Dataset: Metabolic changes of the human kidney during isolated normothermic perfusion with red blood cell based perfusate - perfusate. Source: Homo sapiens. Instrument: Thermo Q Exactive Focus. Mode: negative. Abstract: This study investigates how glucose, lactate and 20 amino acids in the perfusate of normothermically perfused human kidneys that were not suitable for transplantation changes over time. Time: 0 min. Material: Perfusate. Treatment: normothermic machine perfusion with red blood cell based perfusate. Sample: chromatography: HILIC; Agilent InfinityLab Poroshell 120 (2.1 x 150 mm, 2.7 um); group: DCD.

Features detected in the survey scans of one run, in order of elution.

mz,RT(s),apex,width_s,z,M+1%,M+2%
267.160,90,5.4e4,3,-,-,-
117.919,90,5.3e4,5,-,-,-
434.991,90,5.2e4,2,-,-,-
282.995,90,5.0e4,3,-,-,-
447.348,90,2.1e5,2,1,40,-
399.348,90,1.7e5,2,-,-,-
299.370,90,1.6e5,2,-,-,-
495.406,90,1.5e5,2,-,-,-
169.123,90,1.5e5,3,-,-,-
211.097,90,1.3e5,7,-,-,-
222.315,90,1.3e5,2,-,-,-
575.468,90,1.2e5,2,-,-,-
257.176,90,1.2e5,2,-,-,-
519.406,90,1.2e5,2,-,-,-
295.227,90,1.2e5,2,-,-,-
425.364,90,1.2e5,3,-,-,-
145.050,90,1.1e5,2,-,-,-
591.461,90,1.0e5,2,-,-,-
167.108,90,9.5e4,3,-,-,-
236.105,90,9.2e4,1,-,-,-
249.151,90,9.2e4,3,-,-,-
437.327,90,9.0e4,2,-,-,-
511.400,90,9.0e4,2,-,-,-
201.149,90,8.5e4,2,-,-,-
183.103,90,8.1e4,3,-,-,-
335.367,90,8.0e4,2,-,-,-
427.379,90,7.9e4,3,-,-,-
577.483,90,7.6e4,2,-,-,-
243.036,90,7.2e4,6,-,-,-
283.192,90,7.2e4,1,-,-,-
173.082,90,6.9e4,3,-,-,-
329.197,90,6.8e4,4,-,-,-
150.075,90,6.6e4,7,-,-,-
271.155,90,6.6e4,3,-,-,-
155.108,90,6.6e4,2,-,-,-
369.301,90,6.1e4,2,-,-,-
159.066,90,6.0e4,11,-,-,-
509.385,90,5.9e4,2,-,-,-
257.139,90,5.6e4,4,-,-,-
215.138,90,5.6e4,74,-,-,-
217.144,90,5.5e4,3,-,-,-
313.165,90,5.5e4,5,-,-,-
223.170,90,5.3e4,2,-,-,-
285.028,90,5.0e4,7,-,-,-
433.332,90,4.9e4,1,-,-,-
303.039,90,4.7e4,5,-,-,-
329.233,90,2.7e5,4,1,23,-
465.359,90,2.0e5,2,1,36,-
537.416,90,1.9e5,2,1,40,-
313.238,90,1.9e5,2,-,-,-
397.480,90,1.7e5,2,-,-,-
325.201,90,1.6e5,2,-,-,-
449.364,90,1.5e5,3,-,-,-
226.007,90,1.5e5,4,-,-,-
169.087,90,1.5e5,7,-,-,-
447.134,90,1.4e5,2,-,-,-
183.139,90,1.4e5,3,-,-,-
187.134,90,1.3e5,3,-,-,-
493.390,90,1.2e5,2,-,-,-
439.343,90,1.2e5,2,-,-,-
213.149,90,1.2e5,4,-,-,-
517.389,90,1.1e5,2,-,-,-
197.155,90,1.1e5,2,-,-,-
185.118,90,1.1e5,5,-,-,-
185.082,90,9.0e4,11,-,-,-
173.118,90,8.4e4,3,-,-,-
491.374,90,8.2e4,2,-,-,-
229.145,90,8.2e4,3,-,-,-
567.463,90,7.7e4,2,-,-,-
423.348,90,7.3e4,2,-,-,-
371.244,90,7.0e4,2,-,-,-
147.066,90,6.7e4,13,-,-,-
215.165,90,6.7e4,2,-,-,-
521.421,90,6.6e4,2,-,-,-
348.104,90,6.5e4,12,-,-,-
327.217,90,6.3e4,3,-,-,-
273.134,90,6.2e4,5,-,-,-
117.056,90,6.1e4,18,-,-,-
271.191,90,5.6e4,3,-,-,-
243.160,90,5.0e4,4,-,-,-
221.082,90,4.9e4,3,-,-,-
295.156,90,4.7e4,6,-,-,-
167.020,91,2.7e5,5,-,-,-
309.156,91,1.1e5,3,-,-,-
343.212,91,1.0e5,2,-,-,-
573.452,91,1.0e5,2,-,-,-
96.976,91,7.6e4,9,-,-,-
483.369,91,7.6e4,1,-,-,-
148.907,91,6.2e4,10,-,-,-
357.228,91,5.7e4,2,-,-,-
213.113,91,5.1e4,10,-,-,-
201.113,91,5.0e4,4,-,-,-
125.061,91,4.5e4,11,-,-,-
463.342,91,1.2e5,3,1,45,-
430.194,91,1.2e5,4,-,-,-
364.056,91,7.4e4,8,-,-,-
306.014,91,4.2e4,7,-,-,-
143.072,91,1.4e5,3,-,-,-
308.061,91,1.2e5,6,-,-,-
370.061,91,1.1e5,14,-,-,-
240.064,91,1.1e5,2,-,-,-
332.084,91,1.1e5,21,-,-,-
555.154,91,9.7e4,9,-,-,-
123.989,91,6.6e4,18,-,-,-
309.205,91,6.6e4,2,-,-,-
144.363,91,4.6e4,2,-,-,-
115.004,92,1.5e5,6,-,-,-
183.015,92,1.0e5,5,-,-,-
173.072,92,7.2e4,27,-,-,-
149.000,92,4.9e4,12,-,-,-
207.121,92,4.4e4,2,-,-,-
172.025,92,4.0e4,4,-,-,-
129.019,92,2.3e5,20,-,-,-
239.033,92,8.3e4,16,-,-,-
123.012,92,5.2e4,12,-,-,-
227.092,92,3.8e4,2,-,-,-
368.082,93,1.8e5,14,-,-,-
95.025,93,6.8e4,12,-,-,-
85.029,93,6.3e4,18,-,-,-
235.953,93,4.9e4,11,-,-,-
424.077,93,3.2e4,6,-,-,-
389.290,93,3.1e4,2,-,-,-
160.062,93,2.9e4,3,-,-,-
99.006,93,1.1e5,16,-,-,-
179.918,93,8.6e4,22,-,-,-
615.175,93,3.9e4,8,-,-,-
172.991,93,3.1e4,2,-,-,-
133.051,93,2.7e5,17,-,-,-
186.077,93,1.0e5,18,-,-,-
180.999,93,6.6e4,12,-,-,-
117.019,93,5.3e4,13,-,-,-
242.007,93,5.1e4,13,-,-,-
111.000,93,3.6e4,12,-,-,-
283.078,93,3.6e4,11,-,-,-
123.027,94,4.5e4,5,-,-,-
83.025,94,5.5e4,9,-,-,-
123.902,95,2.3e5,17,-,-,-
125.900,95,8.7e4,7,-,-,-
142.021,95,2.4e5,19,-,-,-
304.078,95,5.3e4,13,-,-,-
140.919,95,4.4e4,6,-,-,-
224.096,95,3.1e4,4,-,-,-
147.947,95,5.6e4,12,-,-,-
173.009,95,5.4e4,10,-,-,-
160.954,95,3.5e4,5,-,-,-
183.005,95,3.4e4,4,-,-,-
214.022,96,5.6e4,8,-,-,-
232.979,96,4.6e4,14,-,-,-
196.903,96,4.6e4,4,-,-,-
167.983,96,4.6e4,12,-,-,-
144.363,96,5.2e4,7,-,-,-
164.057,96,4.7e4,17,-,-,-
127.897,96,4.2e4,14,-,-,-
173.957,96,4.1e4,4,-,-,-
156.944,96,3.4e4,5,-,-,-
398.486,96,7.8e4,4,-,-,-
197.116,96,6.6e4,4,-,-,-
181.917,96,4.5e4,12,-,-,-
116.072,96,4.4e4,20,-,-,-
152.986,96,4.1e4,2,-,-,-
294.182,96,4.1e4,4,-,-,-
243.135,96,4.0e4,14,-,-,-
142.209,96,3.9e4,8,-,-,-
425.364,96,3.6e4,5,-,-,-
297.218,96,3.6e4,2,-,-,-
159.869,97,9.9e4,15,-,-,-
130.087,97,8.5e4,29,-,-,-
199.824,97,5.8e4,8,-,-,-
171.066,97,4.8e4,17,-,-,-
156.012,97,4.8e4,22,-,-,-
180.879,97,4.5e4,7,-,-,-
201.077,97,4.1e4,11,-,-,-
224.033,97,3.9e4,3,-,-,-
301.060,97,3.8e4,5,-,-,-
257.103,97,3.7e4,7,-,-,-
207.121,97,3.7e4,5,-,-,-
113.024,97,3.3e4,12,-,-,-
139.017,97,3.1e4,27,-,-,-
227.092,97,2.9e4,7,-,-,-
309.204,97,1.3e5,3,-,-,-
309.156,97,1.0e5,3,-,-,-
201.822,97,9.0e4,7,-,-,-
241.084,97,8.2e4,4,-,-,-
235.974,97,7.7e4,15,-,-,-
330.236,97,6.8e4,4,-,-,-
253.111,97,5.9e4,4,-,-,-
105.019,97,5.9e4,10,-,-,-
375.024,97,5.4e4,2,-,-,-
114.020,97,5.4e4,7,-,-,-
183.066,97,5.1e4,13,-,-,-
169.025,97,4.9e4,6,-,-,-
399.348,97,4.7e4,4,-,-,-
375.042,97,4.4e4,3,-,-,-
305.198,97,4.2e4,5,-,-,-
313.238,97,4.1e4,3,-,-,-
271.191,97,4.0e4,2,-,-,-
141.093,97,3.9e4,3,-,-,-
186.973,97,3.9e4,14,-,-,-
285.171,97,3.5e4,4,-,-,-
119.000,97,3.3e4,12,-,-,-
187.061,97,3.2e4,12,-,-,-
427.379,97,3.1e4,3,-,-,-
271.155,97,3.1e4,3,-,-,-
125.024,97,2.9e4,6,-,-,-
189.113,97,1.8e5,7,-,-,-
211.095,97,1.1e5,3,-,-,-
121.039,97,9.3e4,46,-,-,-
91.022,97,8.2e4,4,-,-,-
141.868,97,5.0e4,10,-,-,-
118.005,97,4.9e4,32,-,-,-
392.043,97,4.9e4,12,-,-,-
147.004,97,4.7e4,13,-,-,-
222.765,97,4.1e4,6,-,-,-
343.285,97,3.4e4,5,-,-,-
204.132,98,1.8e5,8,-,-,-
146.908,98,1.4e5,11,-,-,-
125.097,98,7.4e4,5,-,-,-
162.982,98,7.1e4,17,-,-,-
172.098,98,5.1e4,11,-,-,-
144.364,98,5.0e4,4,-,-,-
329.233,98,2.4e5,4,-,-,-
115.004,98,1.6e5,3,-,-,-
176.817,98,1.4e5,11,-,-,-
101.024,98,1.4e5,18,-,-,-
159.102,98,1.2e5,12,-,-,-
428.103,98,1.0e5,13,-,-,-
236.971,98,8.4e4,15,-,-,-
215.092,98,7.1e4,8,-,-,-
254.961,98,5.4e4,9,-,-,-
300.094,98,4.5e4,11,-,-,-
169.850,98,4.0e4,8,-,-,-
450.085,98,4.0e4,7,-,-,-
257.139,98,3.8e4,8,-,-,-
305.249,98,3.6e4,3,-,-,-
224.096,98,3.2e4,6,-,-,-
234.976,98,2.2e5,17,-,-,-
242.176,98,1.8e5,7,1,14,-
157.050,98,1.1e5,17,-,-,-
146.025,98,3.4e4,2,-,-,-
127.076,98,3.2e4,3,-,-,-
178.815,99,2.4e5,10,-,-,-
103.040,99,1.7e5,18,-,-,-
92.034,99,8.0e4,24,-,-,-
163.077,99,4.4e4,6,-,-,-
156.944,99,3.5e4,12,-,-,-
156.990,99,2.0e5,23,-,-,-
247.990,99,1.1e5,13,-,-,-
113.022,99,1.1e5,15,-,-,-
125.900,99,6.7e4,9,-,-,-
127.040,99,4.0e4,17,-,-,-
197.031,99,3.9e4,4,-,-,-
203.092,99,3.2e4,2,-,-,-
267.233,99,3.2e4,3,-,-,-
371.055,99,3.0e4,5,-,-,-
137.036,99,9.2e4,18,-,-,-
148.907,99,4.3e4,3,-,-,-
115.004,100,1.8e5,8,-,-,-
360.115,100,1.0e5,17,-,-,-
181.009,100,7.2e4,13,-,-,-
169.025,100,4.4e4,7,-,-,-
168.999,100,4.1e4,7,-,-,-
156.912,100,3.6e4,10,-,-,-
261.134,100,3.1e4,4,-,-,-
148.988,100,3.0e4,5,-,-,-
150.002,100,3.0e4,13,-,-,-
223.020,100,6.1e4,14,-,-,-
143.991,100,3.1e4,3,-,-,-
244.897,101,5.4e4,4,-,-,-
243.035,101,3.1e4,4,-,-,-
180.813,101,1.1e5,11,-,-,-
185.046,101,3.7e4,7,-,-,-
127.001,101,2.1e5,18,-,-,-
217.878,101,7.4e4,6,-,-,-
213.784,101,5.4e4,9,-,-,-
397.352,101,3.3e4,7,-,-,-
219.876,101,3.3e4,6,-,-,-
143.072,102,7.8e4,4,-,-,-
135.047,102,6.0e4,17,-,-,-
163.008,102,5.2e4,25,-,-,-
142.918,102,4.6e4,9,-,-,-
146.025,102,3.0e4,4,-,-,-
172.106,102,3.4e4,7,-,-,-
101.981,102,3.3e4,11,-,-,-
131.071,103,1.1e5,7,-,-,-
190.859,103,1.2e5,8,-,-,-
192.856,103,8.2e4,8,-,-,-
247.892,104,7.4e4,6,-,-,-
215.781,104,3.4e4,9,-,-,-
220.873,105,9.3e4,7,-,-,-
146.024,105,3.8e4,7,-,-,-
292.115,105,3.4e4,13,-,-,-
171.832,105,1.0e5,13,-,-,-
404.058,105,3.4e4,3,-,-,-
167.837,105,1.7e5,12,-,-,-
344.037,105,8.3e4,5,-,-,-
229.119,105,7.3e4,16,-,-,-
323.057,105,3.8e4,2,-,-,-
208.935,105,3.1e4,12,-,-,-
193.854,106,2.3e5,7,-,-,-
169.834,106,2.0e5,12,-,-,-
180.842,106,9.1e4,11,-,-,-
233.811,106,5.0e4,7,-,-,-
143.868,106,4.5e4,6,-,-,-
136.863,106,1.2e5,15,-,-,-
235.809,106,6.3e4,7,-,-,-
91.022,106,4.1e4,5,-,-,-
206.792,106,3.1e4,11,-,-,-
200.859,106,3.0e4,6,-,-,-
237.804,106,3.8e4,6,-,-,-
96.986,107,8.1e4,13,-,-,-
137.072,107,3.9e4,7,-,-,-
309.156,107,4.0e4,4,-,-,-
152.939,108,3.6e4,4,-,-,-
161.108,108,1.3e5,20,-,-,-
178.844,108,7.8e4,15,-,-,-
131.061,108,4.1e4,6,-,-,-
153.992,108,3.2e4,12,-,-,-
137.036,109,3.6e4,7,-,-,-
195.851,109,5.1e4,7,-,-,-
333.131,109,4.3e4,19,-,-,-
398.486,110,2.9e4,3,-,-,-
173.829,110,2.9e4,11,-,-,-
157.872,111,3.6e4,1,-,-,-
143.155,111,2.1e5,3,-,-,-
125.900,111,3.8e4,2,-,-,-
210.088,111,1.3e5,13,-,-,-
105.019,111,3.6e4,1,-,-,-
153.868,112,1.3e5,7,-,-,-
155.866,112,1.0e5,7,-,-,-
159.076,112,7.8e4,20,-,-,-
180.078,112,5.3e4,12,-,-,-
161.072,112,4.6e4,26,-,-,-
214.081,112,3.1e4,3,-,-,-
138.890,112,8.5e4,8,-,-,-
189.140,113,1.2e5,18,-,-,-
163.896,113,1.1e5,9,-,-,-
165.894,113,9.8e4,9,-,-,-
208.790,113,5.0e4,12,-,-,-
144.364,113,4.4e4,5,-,-,-
134.080,113,3.7e4,12,-,-,-
208.921,113,8.7e4,8,-,-,-
235.120,113,5.6e4,12,-,-,-
141.868,113,4.2e4,15,-,-,-
191.108,113,3.8e4,22,-,-,-
143.071,113,7.7e4,13,-,-,-
192.078,113,4.1e4,17,-,-,-
137.072,114,4.0e4,6,-,-,-
134.852,114,3.6e4,7,-,-,-
179.902,114,3.5e4,12,-,-,-
143.147,114,5.4e4,4,-,-,-
201.906,114,4.8e4,9,-,-,-
305.198,114,3.8e4,14,-,-,-
140.009,114,3.2e4,12,-,-,-
215.074,114,3.0e4,10,-,-,-
407.033,114,6.0e4,13,-,-,-
166.835,115,1.4e5,14,-,-,-
135.093,115,6.2e4,15,-,-,-
177.905,115,3.7e4,14,-,-,-
121.944,115,1.7e5,18,-,-,-
192.911,115,9.4e4,10,-,-,-
158.956,115,9.3e4,13,-,-,-
381.016,115,4.3e4,6,-,-,-
258.991,115,3.9e4,10,-,-,-
196.910,115,3.8e4,10,-,-,-
162.913,115,3.2e4,6,-,-,-
216.854,116,2.5e5,14,-,-,-
108.902,116,1.0e5,10,-,-,-
256.994,116,8.7e4,9,-,-,-
199.035,116,8.3e4,5,-,-,-
197.038,116,6.6e4,9,-,-,-
217.854,116,5.8e4,8,-,-,-
338.068,116,5.5e4,8,-,-,-
344.934,116,3.6e4,5,-,-,-
336.071,116,1.2e5,8,-,-,-
117.919,116,9.2e4,7,-,-,-
117.983,116,6.9e4,8,-,-,-
99.973,116,4.3e4,6,-,-,-
197.116,116,3.8e4,4,-,-,-
463.045,116,3.3e4,3,-,-,-
395.988,116,2.9e4,5,-,-,-
172.958,116,2.7e5,6,-,-,-
124.984,116,1.3e5,12,-,-,-
201.983,116,4.9e4,10,-,-,-
173.957,116,3.0e4,6,-,-,-
151.043,117,6.1e4,14,-,-,-
261.077,117,4.2e4,5,-,-,-
101.970,117,3.6e4,8,-,-,-
116.972,117,2.1e5,9,-,-,-
131.944,117,1.8e5,7,-,-,-
253.111,117,1.2e5,4,-,-,-
128.949,117,1.0e5,6,-,-,-
254.997,117,6.7e4,10,-,-,-
183.097,117,5.1e4,13,-,-,-
176.984,117,4.7e4,7,-,-,-
232.979,117,3.8e4,4,-,-,-
151.061,117,3.1e4,5,-,-,-
219.141,117,3.0e4,3,-,-,-
204.976,117,3.0e4,4,-,-,-
100.934,118,2.5e5,7,-,-,-
152.939,118,5.3e4,6,-,-,-
